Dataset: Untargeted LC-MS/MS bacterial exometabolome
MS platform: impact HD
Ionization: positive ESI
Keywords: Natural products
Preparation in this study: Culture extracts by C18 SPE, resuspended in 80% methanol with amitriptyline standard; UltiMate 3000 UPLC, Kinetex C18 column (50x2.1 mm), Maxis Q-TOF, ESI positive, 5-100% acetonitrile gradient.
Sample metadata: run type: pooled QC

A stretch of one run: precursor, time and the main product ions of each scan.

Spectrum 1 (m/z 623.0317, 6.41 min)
184.861:6, 287.927:6, 289.924:10, 331.940:10, 351.950:7, 393.961:19, 395.960:9, 413.967:13, 415.964:12, 455.980:24, 457.976:7, 475.992:23, 477.982:37, 478.976:5, 540.003:97, 541.007:12, 558.013:38, 559.011:7, 623.032:100.

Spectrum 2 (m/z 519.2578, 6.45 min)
128.918:2, 184.860:10, 517.368:3, 517.434:3, 519.258:100.

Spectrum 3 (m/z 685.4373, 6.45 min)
177.059:4, 184.861:13, 228.958:5, 346.779:6, 519.259:8, 685.439:100.

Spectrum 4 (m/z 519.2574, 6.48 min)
104.949:3, 184.860:8, 228.960:3, 253.087:2, 380.267:3, 517.361:4, 517.417:2, 519.259:100.

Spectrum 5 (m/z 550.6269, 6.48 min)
104.951:2, 132.954:2, 181.054:3, 184.858:12, 225.015:2, 242.827:3, 266.874:3, 281.119:3, 307.096:4, 346.777:7, 363.161:9, 419.223:2, 447.341:2, 550.627:100.

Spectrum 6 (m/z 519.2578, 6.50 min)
184.861:7, 186.966:7, 417.330:4, 517.236:3, 517.385:4, 519.258:100.

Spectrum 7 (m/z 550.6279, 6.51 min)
107.925:2, 184.863:11, 224.862:2, 242.830:3, 266.872:4, 284.815:2, 298.335:3, 307.093:3, 308.088:2, 346.774:4, 363.156:7, 419.222:3, 511.296:2, 550.628:100.

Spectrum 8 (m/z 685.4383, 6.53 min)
162.873:3, 184.861:6, 284.795:7, 346.776:5, 347.779:3, 446.716:4, 508.696:3, 519.264:6, 683.454:2, 685.438:100.

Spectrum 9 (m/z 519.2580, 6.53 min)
104.951:2, 183.032:3, 184.860:9, 226.853:2, 242.822:3, 438.177:3, 459.376:3, 517.379:2, 519.258:100.

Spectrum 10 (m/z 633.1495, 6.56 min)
135.079:2, 184.863:3, 221.091:2, 223.039:5, 224.041:2, 225.038:3, 226.016:3, 228.018:2, 284.816:2, 284.991:4, 299.047:6, 300.044:4, 301.042:5, 302.045:3, 346.777:4, 355.059:4, 356.060:5, 357.056:8, 358.061:4, 359.015:2, 359.060:2, 360.011:2, 361.016:4, 371.094:3, 375.062:2, 431.073:3, 573.459:2, 631.489:2, 633.152:100.

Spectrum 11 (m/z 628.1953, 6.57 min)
72.996:5, 91.012:6, 149.012:4, 167.024:8, 184.858:6, 223.041:55, 224.041:10, 225.022:20, 227.017:3, 268.962:3, 281.032:5, 284.992:37, 285.993:6, 286.991:9, 297.063:5, 299.047:51, 300.047:17, 301.044:10, 302.044:5, 303.001:6, 341.004:4, 346.775:4, 347.794:3, 355.058:100, 356.060:43, 357.055:22, 359.017:34, 360.019:10, 361.015:8, 371.090:25, 372.090:9, 373.069:6, 373.085:7, 374.076:4, 429.079:13, 430.086:5.

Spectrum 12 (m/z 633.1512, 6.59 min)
72.995:2, 91.012:2, 162.878:1, 167.023:2, 184.860:3, 223.040:10, 224.043:5, 225.034:6, 226.025:2, 227.017:3, 268.982:2, 281.030:1, 284.991:5, 285.991:3, 286.991:6, 287.990:2, 299.046:6, 300.047:6, 301.046:8, 302.039:2, 346.782:2, 355.058:8, 356.059:7, 357.057:13, 358.058:5, 359.021:3, 359.057:1, 361.016:3, 363.015:1, 371.092:2, 372.093:2, 373.089:5, 374.082:1, 431.081:1, 631.481:2, 633.150:100.

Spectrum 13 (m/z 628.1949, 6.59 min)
72.996:5, 91.011:6, 149.009:5, 167.025:11, 223.040:57, 224.041:12, 225.021:20, 226.020:5, 281.030:3, 284.992:33, 285.991:10, 286.991:4, 297.066:9, 298.064:4, 299.046:55, 300.046:16, 301.042:10, 303.004:7, 341.002:2, 355.058:100, 356.059:39, 357.056:17, 358.053:4, 359.018:28, 360.018:4, 361.012:5, 371.090:20, 372.088:9, 373.077:6, 374.066:2, 429.083:10, 430.083:5, 431.084:2.

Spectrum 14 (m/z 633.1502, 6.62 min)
72.996:2, 91.012:2, 167.027:2, 223.041:10, 224.044:2, 225.021:5, 226.020:2, 226.044:2, 227.015:2, 281.027:1, 284.991:8, 285.993:3, 286.989:9, 287.993:1, 299.045:10, 300.046:6, 301.044:7, 302.046:3, 329.224:2, 346.775:2, 355.057:10, 356.059:11, 357.056:13, 358.056:7, 359.021:2, 359.050:3, 360.021:3, 361.014:4, 371.089:1, 372.089:2, 373.090:5, 375.078:1, 376.064:1, 431.079:2, 631.474:1, 633.150:100.

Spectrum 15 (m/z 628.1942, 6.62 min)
72.997:3, 91.010:5, 149.010:5, 167.026:11, 184.860:3, 223.040:58, 224.042:9, 225.020:20, 226.019:5, 266.979:4, 281.032:4, 284.991:27, 285.992:6, 286.992:3, 297.063:9, 298.066:3, 299.045:47, 300.045:17, 301.044:7, 303.003:6, 304.007:3, 341.001:3, 355.057:100, 356.060:29, 357.055:18, 358.057:5, 359.018:29, 360.016:9, 361.018:6, 371.090:20, 372.092:9, 373.073:9, 375.067:3, 429.082:7, 430.078:5, 431.082:4.

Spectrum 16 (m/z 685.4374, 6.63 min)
123.003:3, 123.077:2, 189.943:2, 685.437:100.

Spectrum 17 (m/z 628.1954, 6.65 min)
72.997:8, 91.011:19, 167.024:20, 184.863:6, 223.040:57, 224.041:15, 225.019:32, 226.030:4, 227.015:3, 266.982:3, 281.036:4, 284.993:38, 285.992:11, 286.991:5, 297.065:10, 299.046:63, 300.044:15, 301.045:8, 302.049:3, 303.004:12, 304.003:4, 341.008:3, 346.774:4, 355.059:100, 356.058:33, 357.058:16, 359.017:36, 360.016:10, 361.011:4, 362.017:3, 371.088:18, 372.094:10, 373.070:9, 374.076:3, 429.080:7, 430.087:4.

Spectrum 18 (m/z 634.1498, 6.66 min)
184.860:37, 193.057:11, 197.052:9, 225.040:17, 242.827:8, 264.076:9, 293.122:10, 300.043:9, 329.230:21, 337.097:12, 356.059:8, 357.058:18, 358.060:13, 389.301:9, 391.328:8, 491.265:8, 631.466:12, 634.152:100.

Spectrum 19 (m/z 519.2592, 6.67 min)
123.006:2, 148.893:2, 162.874:2, 184.860:5, 202.967:2, 266.872:2, 277.131:2, 293.156:2, 459.329:2, 517.368:5, 519.256:100.

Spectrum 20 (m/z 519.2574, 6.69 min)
184.860:3, 196.962:2, 461.359:2, 517.350:5, 517.412:4, 517.453:2, 519.257:100.

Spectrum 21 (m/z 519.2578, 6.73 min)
184.863:3, 186.968:2, 268.977:2, 277.123:2, 517.364:4, 517.414:4, 519.259:100.

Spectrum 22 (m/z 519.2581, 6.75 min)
181.056:2, 184.857:3, 377.188:2, 517.371:4, 517.419:2, 519.258:100.

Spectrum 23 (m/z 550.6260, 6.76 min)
104.948:2, 184.860:7, 185.861:4, 261.090:2, 284.792:2, 298.328:2, 307.089:2, 346.779:2, 355.053:2, 363.162:3, 413.259:10, 550.626:100.

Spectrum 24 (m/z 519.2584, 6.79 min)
123.005:2, 132.951:2, 181.061:2, 184.863:2, 270.296:2, 516.438:2, 517.365:2, 517.414:4, 517.456:4, 519.257:100.

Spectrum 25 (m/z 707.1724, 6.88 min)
123.003:3, 184.860:5, 197.052:3, 213.080:2, 224.041:2, 225.016:4, 225.036:3, 226.025:2, 284.799:3, 286.988:2, 299.047:4, 300.047:3, 301.047:5, 341.008:2, 346.777:3, 355.054:8, 356.061:2, 357.060:6, 358.060:3, 359.021:3, 360.012:5, 361.014:4, 362.013:2, 365.122:3, 371.088:3, 495.262:3, 551.326:3, 607.406:3, 707.171:100.

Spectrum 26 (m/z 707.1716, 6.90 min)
91.013:2, 123.004:2, 169.022:2, 184.860:6, 223.039:3, 224.040:5, 225.038:4, 284.990:3, 286.992:2, 297.067:2, 299.051:3, 300.049:3, 301.042:4, 302.040:2, 337.100:1, 346.777:2, 355.055:4, 356.056:5, 357.057:7, 358.056:3, 359.012:3, 359.055:2, 360.018:4, 361.016:6, 362.016:3, 365.123:1, 371.096:2, 372.091:2, 429.075:2, 430.077:2, 431.084:3, 446.706:2, 447.107:2, 551.331:2, 607.385:2, 707.171:100.

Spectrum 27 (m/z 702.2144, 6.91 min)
72.998:5, 149.009:4, 167.024:15, 184.862:9, 223.040:37, 224.039:10, 225.020:17, 239.069:6, 266.981:4, 281.031:4, 284.992:25, 285.994:6, 297.065:17, 298.064:3, 299.047:55, 300.045:17, 301.041:5, 302.046:4, 303.006:4, 355.058:100, 356.059:33, 357.054:19, 358.055:5, 359.016:66, 360.015:17, 361.015:8, 371.090:23, 372.090:6, 373.068:10, 374.066:5, 375.075:3, 429.081:23, 430.085:10, 431.081:7, 445.112:5, 446.111:4.

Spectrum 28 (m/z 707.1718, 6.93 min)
72.995:1, 149.019:1, 167.026:1, 184.860:2, 223.041:2, 224.040:1, 225.032:2, 226.019:1, 284.797:1, 284.994:2, 285.996:1, 286.991:1, 297.067:1, 298.069:1, 299.044:4, 300.043:2, 301.046:2, 324.798:1, 346.781:1, 355.056:3, 356.060:4, 357.057:6, 358.049:1, 359.015:3, 360.018:2, 361.014:3, 371.094:2, 372.093:1, 373.084:2, 375.070:1, 431.078:1, 551.329:1, 607.401:1, 705.450:1, 705.508:1, 707.172:100.

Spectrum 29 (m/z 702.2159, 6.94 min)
72.997:7, 149.012:5, 167.026:12, 184.862:6, 207.011:4, 223.041:61, 224.040:10, 225.020:20, 239.070:5, 281.038:9, 284.991:37, 285.991:7, 297.067:13, 298.065:5, 299.045:59, 300.045:21, 301.046:9, 341.013:4, 355.058:100, 356.057:35, 357.056:25, 358.059:5, 359.017:44, 360.018:24, 361.016:10, 371.088:28, 372.091:19, 373.083:11, 374.064:4, 374.090:4, 375.068:5, 429.084:21, 430.081:8, 431.081:4, 445.116:6, 446.120:5.

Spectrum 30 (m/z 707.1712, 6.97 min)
184.859:3, 223.043:1, 224.043:4, 225.029:1, 226.019:2, 284.795:1, 284.992:2, 299.043:5, 300.044:1, 301.048:4, 302.043:1, 307.106:1, 355.059:4, 356.062:5, 357.057:7, 358.054:2, 359.017:2, 360.014:2, 361.014:3, 362.010:2, 365.126:3, 372.085:1, 373.089:3, 431.083:2, 432.096:1, 542.470:1, 664.460:1, 704.537:1, 705.520:2, 705.570:2, 707.173:100.

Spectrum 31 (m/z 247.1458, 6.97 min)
107.015:9, 124.048:100, 148.054:25, 165.084:4, 184.860:15.

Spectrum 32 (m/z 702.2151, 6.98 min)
167.023:12, 178.875:6, 184.855:5, 223.039:48, 224.042:10, 225.022:12, 280.865:5, 281.036:7, 284.993:31, 285.996:7, 286.989:10, 297.067:11, 298.065:10, 299.045:69, 300.051:12, 303.007:8, 304.002:6, 337.092:8, 346.795:6, 355.057:100, 356.059:45, 357.050:20, 358.055:5, 359.018:39, 360.021:12, 361.013:17, 371.089:38, 372.091:9, 373.072:6, 429.080:19, 430.083:9, 431.078:12, 439.121:5, 445.115:7, 519.258:7, 700.562:6.

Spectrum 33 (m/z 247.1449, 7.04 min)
107.016:10, 107.925:12, 124.049:100, 148.053:28, 165.080:11, 166.978:6, 184.860:17.

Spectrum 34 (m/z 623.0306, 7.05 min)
136.048:4, 184.859:13, 228.959:7, 269.916:10, 287.931:4, 289.926:5, 290.913:4, 292.905:5, 331.939:9, 333.933:5, 334.918:4, 346.765:4, 351.949:6, 373.959:6, 393.962:10, 394.973:4, 395.959:4, 413.967:13, 415.965:14, 455.980:19, 475.987:17, 477.983:28, 540.003:84, 541.005:12, 558.015:22, 559.016:6, 602.025:4, 623.033:100.

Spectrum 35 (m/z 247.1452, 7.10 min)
83.013:10, 107.924:10, 124.048:100, 148.051:19, 149.057:5, 162.876:6, 184.859:23.

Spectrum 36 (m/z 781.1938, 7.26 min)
118.086:2, 123.043:2, 149.009:3, 184.860:3, 223.039:4, 225.037:2, 235.110:2, 286.991:3, 299.045:7, 300.044:4, 301.042:3, 305.004:2, 346.755:2, 351.174:2, 355.059:9, 356.061:4, 357.050:3, 358.057:4, 359.016:4, 360.017:3, 361.014:4, 362.019:3, 366.807:3, 371.089:4, 373.091:3, 429.085:2, 431.083:3, 473.288:2, 519.256:3, 779.559:2, 781.193:100.

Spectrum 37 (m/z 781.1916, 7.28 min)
104.950:2, 118.083:3, 162.873:2, 184.861:3, 223.039:2, 224.039:2, 228.960:2, 299.049:5, 300.048:2, 301.042:5, 303.027:2, 351.198:2, 355.060:7, 356.059:7, 357.054:9, 358.055:2, 359.016:2, 360.017:3, 361.012:3, 371.090:4, 372.093:2, 373.087:5, 374.088:2, 429.082:2, 431.087:2, 615.578:2, 781.191:100.

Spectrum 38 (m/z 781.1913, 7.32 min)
107.925:3, 118.081:3, 184.862:4, 204.897:3, 223.043:8, 299.048:6, 300.047:3, 301.042:4, 337.086:5, 355.061:6, 356.048:3, 357.058:7, 361.009:4, 430.081:3, 431.076:3, 447.116:3, 452.786:3, 559.517:4, 781.192:100.

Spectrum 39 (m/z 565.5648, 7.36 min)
123.006:3, 184.862:18, 197.053:9, 204.891:5, 209.053:4, 281.275:18, 282.261:100, 283.265:21, 284.270:4, 284.798:5, 299.290:21, 300.298:8, 309.312:14, 310.296:95, 311.297:21, 312.303:5, 318.907:5, 327.322:22, 328.328:7, 563.369:9, 565.566:7.

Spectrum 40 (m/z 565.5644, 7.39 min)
80.899:4, 123.002:3, 184.861:20, 195.071:3, 237.083:4, 247.084:4, 255.097:3, 269.116:5, 281.278:19, 282.261:85, 283.265:18, 284.795:4, 291.144:3, 299.293:17, 300.295:5, 309.312:23, 310.297:100, 311.302:14, 312.309:4, 327.325:33, 328.336:6, 343.124:3, 431.347:3, 491.285:3, 561.909:4, 563.339:4, 563.396:5, 565.567:9.
